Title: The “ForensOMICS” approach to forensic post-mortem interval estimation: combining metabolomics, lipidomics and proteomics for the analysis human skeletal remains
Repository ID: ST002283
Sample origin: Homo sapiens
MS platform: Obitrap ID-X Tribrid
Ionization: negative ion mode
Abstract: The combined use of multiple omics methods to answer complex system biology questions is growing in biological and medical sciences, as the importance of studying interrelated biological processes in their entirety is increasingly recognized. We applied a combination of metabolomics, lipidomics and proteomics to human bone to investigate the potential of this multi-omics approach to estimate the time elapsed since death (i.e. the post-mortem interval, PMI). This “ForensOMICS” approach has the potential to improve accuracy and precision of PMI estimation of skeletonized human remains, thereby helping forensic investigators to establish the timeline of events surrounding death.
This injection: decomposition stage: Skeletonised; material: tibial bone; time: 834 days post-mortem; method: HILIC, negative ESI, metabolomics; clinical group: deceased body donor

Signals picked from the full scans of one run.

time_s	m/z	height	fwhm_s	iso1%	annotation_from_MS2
190	531.407	5.4e5	6	34
190	795.455	2.1e5	6	54
190	681.478	8.1e5	6	41	C36H65N4O8-
190	671.450	4.0e5	6	47
191	485.315	1.3e6	6	38	C32H41N2O2-
191	370.273	1.1e6	6	27
191	355.320	3.7e5	17	26
191	433.269	2.3e5	6	25
193	1007.582	1.2e6	6	67
193	473.315	7.3e5	6	35
193	381.336	2.3e5	17	25
193	997.553	2.2e5	6	75
195	707.494	6.1e5	6	39
195	467.409	3.3e5	15	28	C29H55O4-
195	697.465	2.9e5	6	-
195	521.383	6.0e5	5	38
195	511.331	3.9e5	12	41
197	533.422	9.4e6	6	35
197	396.289	3.8e5	10	30
197	601.410	3.5e5	6	38
197	1183.918	2.5e5	5	87
198	685.465	1.3e6	6	45
198	809.471	7.3e5	5	53
198	588.428	3.4e5	8	38
198	763.481	2.9e5	5	44
198	734.505	2.2e5	5	39
200	695.494	3.0e6	7	44	C37H67N4O8-
200	467.305	4.2e5	7	39
200	354.279	3.6e5	6	33
201	483.300	1.3e6	6	34
201	409.367	2.9e5	6	28
202	383.188	2.2e6	5	27
202	399.346	1.8e6	7	27	C24H47O4-
202	711.481	1.3e6	6	53
202	1033.598	4.5e5	14	72
202	738.500	3.7e5	6	-
202	615.536	3.6e5	5	34
202	369.239	3.2e5	6	23
202	567.533	3.0e5	4	41
202	521.336	2.9e5	5	37
202	508.348	2.6e5	14	34
202	481.329	2.6e5	6	32
202	499.331	2.5e5	11	35
202	959.774	2.5e5	5	62
202	544.311	2.5e5	5	38
202	519.321	2.2e5	5	35
203	503.406	3.1e5	7	32
204	481.424	5.9e6	7	34	C30H57O4-
204	721.509	4.4e6	6	46
204	1007.582	1.0e6	5	70
204	367.242	8.0e5	6	18
204	509.315	5.1e5	5	43
204	713.480	4.7e5	6	39
204	658.397	4.7e5	11	50
204	497.315	4.0e5	5	37
204	997.554	3.3e5	5	67
204	493.320	3.2e5	5	30
204	379.267	4.6e5	8	23
204	615.482	4.4e5	9	40
204	435.382	3.4e5	5	30
204	1024.573	2.6e5	6	64
206	709.510	4.7e6	6	43
206	699.481	1.2e6	6	40
206	469.320	2.2e5	6	38
208	823.486	4.3e5	6	57
210	729.175	7.0e5	5	61
210	369.336	3.3e5	17	25
211	735.525	3.0e6	6	44
211	590.444	1.1e6	6	39	C32H64NO6S-
211	849.501	6.6e5	6	56
211	752.515	4.0e5	6	52
211	803.512	2.9e5	6	46
212	725.496	1.1e6	6	55
212	507.440	4.5e5	9	33	C32H59O4-
215	427.232	4.4e6	6	30
215	417.203	8.6e5	6	26
215	381.227	2.8e5	6	27
216	634.470	1.6e6	6	39
221	961.600	5.4e5	6	60
223	644.462	2.3e5	6	-
225	354.279	2.6e6	6	25	C24H36NO-
225	574.449	2.4e5	6	29
226	1025.606	4.3e5	7	64
229	380.294	1.0e6	6	26
229	723.525	3.6e5	6	50
229	695.494	1.8e6	6	41
229	685.465	9.5e5	6	41
229	629.497	7.5e5	6	41
229	809.471	5.9e5	6	53
229	712.484	4.2e5	5	68
229	763.481	2.7e5	5	44
232	618.475	8.6e5	11	39	C34H68NO6S-
232	823.486	3.5e5	6	60
233	648.485	3.4e5	6	49
234	368.258	2.5e6	5	24
234	699.481	7.0e5	6	43
234	398.305	6.8e5	6	28	C26H40NO2-
234	431.253	2.2e5	6	24
234	709.510	1.4e6	7	43
234	513.347	5.5e5	6	37
234	726.500	5.1e5	9	-
234	469.259	2.1e5	5	25
235	383.351	1.6e6	16	27	C24H47O3-
236	735.525	1.8e6	6	45
236	1025.585	6.4e5	6	67
236	727.497	3.5e5	8	40
236	752.515	2.9e5	8	46
236	1049.649	2.5e5	7	69
237	1035.613	3.1e6	6	71
237	1052.605	3.6e5	6	75
237	501.347	3.6e5	6	41
237	989.607	2.5e5	6	69
237	725.496	8.2e5	7	-
237	1039.621	5.0e5	6	61
237	849.501	3.3e5	8	62
238	1061.629	5.9e5	6	73
239	394.273	7.8e5	6	28
243	791.512	7.3e5	7	41
243	762.536	4.0e5	7	48
244	723.525	4.9e6	7	44
244	713.497	2.6e6	7	42
244	837.502	1.3e6	7	59
244	437.398	2.7e5	11	30
244	646.478	2.2e5	7	49
244	561.453	4.9e5	6	37
245	382.310	2.2e5	6	30
245	511.331	3.7e5	7	42
247	740.516	1.8e6	11	-
249	749.541	6.2e6	9	47
249	739.512	2.8e6	8	-
249	863.517	1.5e6	7	56
249	741.513	1.2e6	10	37
249	766.531	1.1e6	9	51
249	817.528	8.1e5	7	48
249	788.552	4.5e5	8	58
249	703.534	2.2e5	8	46
250	1021.688	4.7e5	7	76
250	411.383	3.0e5	20	-	C26H51O3-
252	1049.630	5.7e5	6	64
252	463.414	2.8e5	7	36
252	1035.613	1.8e6	6	68
252	1025.585	3.9e5	5	66
252	439.414	3.9e5	6	-
252	1011.659	2.9e5	6	64
253	1061.629	2.9e5	7	76
254	803.194	4.0e5	6	78
256	737.541	8.9e6	7	47	C40H73N4O8-
256	727.512	3.8e6	6	44
256	851.517	1.9e6	7	60
256	805.528	8.4e5	7	55	C41H74N4NaO10-
256	776.552	6.2e5	6	41
256	691.534	3.5e5	7	42
259	763.556	7.9e6	8	48
259	754.531	2.6e6	9	70
259	509.456	1.7e6	8	36	C32H61O4-
259	832.547	5.3e5	8	27
260	753.528	3.9e6	8	-
260	877.533	2.1e6	8	65
260	780.547	1.5e6	8	48
260	831.544	1.1e6	8	-
260	802.567	6.3e5	8	54
260	717.549	2.9e5	7	-
268	1049.629	3.1e5	8	64
269	665.497	2.8e5	6	42
276	581.513	1.1e6	7	39	C36H69O5-
278	505.330	2.4e5	6	30
282	382.310	2.1e6	6	26
282	1080.655	3.4e5	9	68
285	1053.636	5.1e5	8	62
285	1079.652	3.9e5	9	-
285	1063.664	2.4e5	8	78
286	679.513	4.9e5	6	45
288	751.556	3.0e5	6	45
291	767.543	2.5e5	8	59
291	777.571	4.6e5	7	48
293	461.362	3.0e5	6	33	C29H49O4-
294	763.556	2.0e6	9	48	C40H80N2O9P-
294	737.541	1.5e6	6	49
294	727.512	8.5e5	6	40
294	754.531	7.6e5	8	64
294	877.533	5.6e5	9	63
294	439.414	4.2e5	7	31
294	851.517	4.1e5	6	64
294	780.546	3.5e5	12	53
294	831.544	2.8e5	9	53
294	805.527	2.3e5	6	44
295	1101.636	2.2e5	7	76
296	396.289	1.7e6	6	28
296	753.527	1.1e6	10	-
296	475.377	4.4e5	8	33	C30H51O4-
296	721.524	2.5e5	7	66
298	1089.661	3.2e5	6	74
298	1063.645	4.4e5	7	64
299	719.484	3.4e5	7	50
299	1077.681	3.1e5	9	70
299	1067.652	5.6e5	9	64
299	1093.668	3.5e5	8	102
307	790.567	2.7e5	8	-
308	751.556	4.2e6	8	45
308	819.543	5.8e5	8	40
